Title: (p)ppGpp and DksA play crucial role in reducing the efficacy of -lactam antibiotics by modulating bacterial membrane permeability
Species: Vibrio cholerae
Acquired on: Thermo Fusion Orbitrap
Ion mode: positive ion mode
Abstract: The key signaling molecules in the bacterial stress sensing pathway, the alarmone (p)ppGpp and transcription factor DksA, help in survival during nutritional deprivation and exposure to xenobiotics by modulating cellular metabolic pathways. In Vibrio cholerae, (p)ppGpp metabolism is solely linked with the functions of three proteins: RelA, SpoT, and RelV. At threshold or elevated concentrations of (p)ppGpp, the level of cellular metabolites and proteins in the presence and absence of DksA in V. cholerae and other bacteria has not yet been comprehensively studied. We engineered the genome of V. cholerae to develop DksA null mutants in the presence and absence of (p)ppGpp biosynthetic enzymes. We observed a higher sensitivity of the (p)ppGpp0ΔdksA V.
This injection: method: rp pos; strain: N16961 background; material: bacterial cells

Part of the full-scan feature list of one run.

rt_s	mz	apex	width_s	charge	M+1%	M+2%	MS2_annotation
234	430.1569	6.8e4	9	1	21	-
236	291.0700	4.6e5	11	1	11	-
236	307.0440	5.0e4	9	-	-	-
238	247.1289	4.2e5	7	1	12	-	Val-Glu, C10H18N2O5 [M+H]+
241	375.1147	3.3e5	5	1	14	-
241	666.2829	8.3e4	5	-	-	-
241	880.1899	5.7e4	14	1	32	-
241	261.1445	5.0e4	7	-	-	-
243	268.1041	3.0e5	7	-	-	-	2'-Deoxyguanosine, C10H13N5O4 [M+H]+
245	137.0459	5.0e5	7	-	-	-
245	275.0751	2.2e5	5	-	-	-
249	664.2310	5.0e4	11	-	-	-
250	263.0697	5.4e5	7	1	10	-	C9H15N2O5S+
250	163.9767	1.9e5	276	1	4	-
254	356.1201	1.1e5	25	1	14	-	C13H18N5O7+
254	290.1710	6.3e4	11	-	-	-
257	285.0830	4.8e5	5	-	-	-
257	217.1547	1.0e5	5	-	-	-	C10H21N2O3+
261	597.6782	8.6e5	9	2	50	-
261	608.6693	2.7e5	7	2	45	-
261	619.6604	9.1e4	7	2	48	-
261	616.6515	8.2e4	7	2	46	-
261	624.1336	6.7e4	9	2	112	-
261	609.6573	5.1e4	11	2	61	-
263	573.1905	2.1e6	5	1	24	-
263	551.2083	4.0e5	5	-	-	-	C22H35N2O14+
265	276.1079	2.6e6	7	1	13	-	C11H18NO7+
265	298.0899	1.3e6	7	1	12	-	C11H17NNaO7+
265	737.3200	1.2e5	7	1	28	-
265	437.1767	1.2e5	7	-	-	-	C17H29N2O11+
265	314.0637	9.2e4	7	-	-	-
265	321.1657	7.6e4	7	-	-	-	C13H25N2O7+
265	360.0602	7.6e4	7	-	-	-
265	186.0761	6.8e4	7	-	-	-
270	384.7345	8.6e4	5	-	-	-
272	479.1874	9.7e4	5	-	-	-
272	501.1693	5.2e4	5	-	-	-
273	166.0864	5.5e6	7	1	9	-	C9H12NO2+
273	120.0810	8.2e5	7	1	9	-	C8H10N+
273	298.1147	2.4e5	7	-	-	-
273	381.6382	1.1e5	7	2	42	-
275	808.3570	3.2e5	7	1	38	-
275	404.6823	1.6e5	9	2	40	-
275	367.6408	7.0e4	9	-	-	-
277	288.1918	1.5e5	7	-	-	-	C13H26N3O4+
279	362.1922	7.5e4	7	-	-	-
279	318.2024	7.1e4	7	-	-	-	C14H28N3O5+
282	243.1830	5.8e4	5	-	-	-
282	417.2345	5.6e4	7	-	-	-
284	648.2724	1.6e5	7	-	-	-	C26H42N5O14+
286	219.1339	9.7e4	7	-	-	-
289	261.1445	2.6e5	11	1	11	-
291	255.0588	3.1e5	20	1	8	-	C8H12N2NaO6+
291	233.0768	1.3e5	20	1	9	-	C8H13N2O6+
291	250.1034	6.4e4	21	1	8	-
291	215.0663	6.1e4	20	-	-	-	C8H11N2O5+
293	260.1605	1.0e5	7	-	-	-	C11H22N3O4+
295	302.1963	3.3e5	7	-	-	-
295	220.1180	1.8e5	5	-	-	-	pantothenic acid, C9H17NO5 [M+H]+
295	242.0999	9.0e4	5	-	-	-
296	209.0422	4.1e5	5	-	-	-
296	169.0496	2.6e5	5	-	-	-
296	229.1547	6.5e4	7	-	-	-
300	162.9914	5.0e4	12	-	-	-
302	233.1496	3.2e5	7	-	-	-
302	318.1660	5.4e4	7	-	-	-
305	326.1097	2.6e6	7	1	14	-
305	348.0915	3.1e5	5	-	-	-
305	152.0567	1.0e5	7	-	-	-
311	311.0987	6.2e5	7	-	-	-	C12H15N4O6+
311	719.3093	4.2e5	7	1	34	-
312	231.1703	1.9e5	5	-	-	-
316	730.2428	2.3e5	13	1	35	10
316	365.6251	1.8e5	7	2	33	-
318	229.1547	2.9e5	7	1	11	-
320	302.2075	1.1e5	7	-	-	-
320	922.3890	5.5e4	5	-	-	-
321	162.9914	5.3e4	21	-	-	-
327	298.0969	4.8e5	5	1	13	-	5'-methylthioadenosine, C11H15N5O3S [M+H]+
329	293.1910	8.5e4	5	-	-	-
329	549.0781	6.8e4	7	2	41	-
332	296.1355	1.8e6	7	1	14	-
332	473.2538	2.2e5	5	2	43	-
332	728.2270	2.0e5	11	1	33	-
332	231.1703	1.4e5	7	1	11	-	C11H23N2O3+
332	364.6173	9.6e4	7	2	28	-
334	205.0973	5.0e5	7	1	12	-	Tryptophan, C11H12N2O2 [M+H]+
334	188.0706	1.6e5	7	-	-	-
337	820.8493	8.2e4	11	2	72	-
341	162.9914	5.0e4	20	-	-	-
343	174.0220	5.8e4	12	-	-	-
350	371.2168	3.6e5	5	3	50	-
350	556.3216	1.0e5	5	2	55	-
350	252.6369	6.9e4	5	-	-	-
352	350.6198	6.9e4	7	-	-	-
352	300.1918	5.4e4	9	1	19	-	C14H26N3O4+
353	231.1704	4.4e5	7	1	12	-	C11H23N2O3+
353	314.2074	5.8e4	7	-	-	-
364	185.0808	1.1e5	18	1	11	-	C9H13O4+
364	207.0628	7.9e4	18	1	11	-	C9H12NaO4+
366	316.2231	1.1e5	5	1	16	-	C15H30N3O4+
366	346.1973	1.1e5	7	-	-	-
369	149.0026	1.6e5	305	-	-	-
376	162.9914	5.4e4	25	-	-	-
382	447.2094	6.2e4	5	-	-	-
399	162.9914	5.3e4	7	-	-	-
403	414.8971	9.9e4	7	3	49	-
403	125.0390	6.1e4	275	-	-	-
407	245.1861	6.7e5	7	1	13	-
410	392.2181	5.1e4	7	-	-	-
412	111.1169	9.7e4	592	-	-	-	C8H15+
414	162.9914	5.7e4	18	-	-	-
419	359.2290	8.7e4	5	-	-	-	C16H31N4O5+
421	238.0994	5.8e4	5	-	-	-	C13H16ClNO [M+H]+
422	245.1860	5.1e4	9	-	-	-
428	377.1456	1.6e5	5	1	20	-	Riboflavin, C17H20N4O6 [M+H]+
430	332.2181	8.3e4	11	1	10	-
431	360.2130	5.3e4	9	-	-	-	C16H30N3O6+
433	443.7660	3.4e5	5	2	42	-
437	432.2805	5.1e4	7	-	-	-
438	374.2286	7.5e4	7	-	-	-
444	162.9914	5.4e4	142	-	-	-
447	239.0890	2.3e5	7	-	-	-
447	330.2388	7.1e4	7	-	-	-
449	217.1071	1.2e5	7	-	-	-
453	87.0806	1.3e5	149	-	-	-
454	241.0682	1.4e5	7	-	-	-
454	550.3216	1.4e5	5	-	-	-
454	236.1129	6.1e4	7	-	-	-
454	159.0652	5.1e4	7	-	-	-
460	182.1903	9.4e4	9	-	-	-
467	662.9136	5.6e4	5	-	-	-
469	111.0806	1.9e5	14	1	8	-	C7H11O+
470	199.0941	2.0e5	11	1	8	-
474	175.0358	5.9e4	20	-	-	-	C6H11N2S2+
483	347.2041	6.5e4	11	1	17	-
486	288.2534	8.8e4	12	1	18	-	C16H34NO3+
486	165.0758	7.3e4	7	-	-	-
486	316.1756	6.0e4	7	-	-	-
488	218.2116	1.3e6	5	1	13	-
488	321.1310	7.3e5	7	1	17	-
488	299.1490	2.0e5	7	-	-	-	C15H23O6+
488	149.0962	7.7e4	7	-	-	-
492	142.1227	7.8e4	18	-	-	-	C8H16NO+
493	262.2377	1.8e5	5	-	-	-
495	185.1149	1.1e6	9	1	9	-
495	163.1330	5.3e5	9	1	10	-
495	107.0704	8.5e4	9	-	-	-
495	304.2483	5.7e4	21	1	18	-
499	223.1305	9.6e4	11	1	14	-
499	223.0941	6.0e4	9	-	-	-
501	211.0941	1.2e5	7	-	-	-
501	290.2690	7.9e4	14	1	16	-
501	469.2770	5.3e4	7	-	-	-
502	103.0755	1.0e5	119	-	-	-
502	171.1492	5.1e4	18	-	-	-
506	217.0471	1.1e5	7	-	-	-
506	163.0390	6.0e4	9	-	-	-
508	239.1983	8.2e5	291	-	-	-
508	197.0784	1.3e5	7	-	-	-
509	163.0754	8.2e4	7	-	-	-
509	185.0573	6.3e4	7	-	-	-
509	288.2533	5.5e4	7	-	-	-	C16H34NO3+
511	134.9966	1.5e5	287	-	-	-
513	240.2015	1.2e5	289	-	-	-
515	83.0857	6.4e4	48	-	-	-
515	301.1687	5.6e4	289	-	-	-
518	118.9791	9.6e4	204	-	-	-
518	139.0754	5.8e4	99	-	-	-
520	116.9861	3.9e5	245	-	-	-
522	213.1098	1.0e7	7	1	10	1
522	191.1279	4.5e6	7	1	10	1	C9H19O4+
522	73.0286	9.0e5	9	1	3	-
522	208.1544	8.3e5	7	1	9	-	C9H22NO4+
522	275.0803	2.5e5	7	-	-	-
522	135.0653	2.3e5	9	-	-	-
522	291.0526	1.7e5	5	-	-	-
522	229.0837	1.2e5	9	-	-	-
522	259.1027	8.9e4	5	-	-	-
522	403.2304	6.4e4	5	-	-	-
522	145.1224	6.2e4	7	-	-	-
522	101.0962	5.9e4	28	-	-	-
524	211.1331	2.5e6	7	1	14	-	C12H19O3+
524	233.1150	1.5e6	7	1	14	-	C12H18NaO3+
524	423.2354	3.5e5	7	-	-	-
524	132.9584	3.2e5	193	1	3	-
524	84.9598	1.4e5	547	-	-	-
525	271.0941	2.3e5	7	1	17	-
525	249.1123	1.3e5	9	1	15	-	C14H17O4+
525	266.1388	9.7e4	5	-	-	-	C14H20NO4+
525	203.1067	6.2e4	7	-	-	-
527	257.1359	1.6e5	7	-	-	-
529	150.9689	1.2e5	237	-	-	-
529	235.1540	6.6e4	9	-	-	-
529	252.1806	6.5e4	7	-	-	-
529	261.1097	6.2e4	11	-	-	-
532	237.1097	1.1e5	5	-	-	-
532	219.0991	7.1e4	7	-	-	-
532	288.2533	6.5e4	11	-	-	-
532	197.1172	6.0e4	9	-	-	-
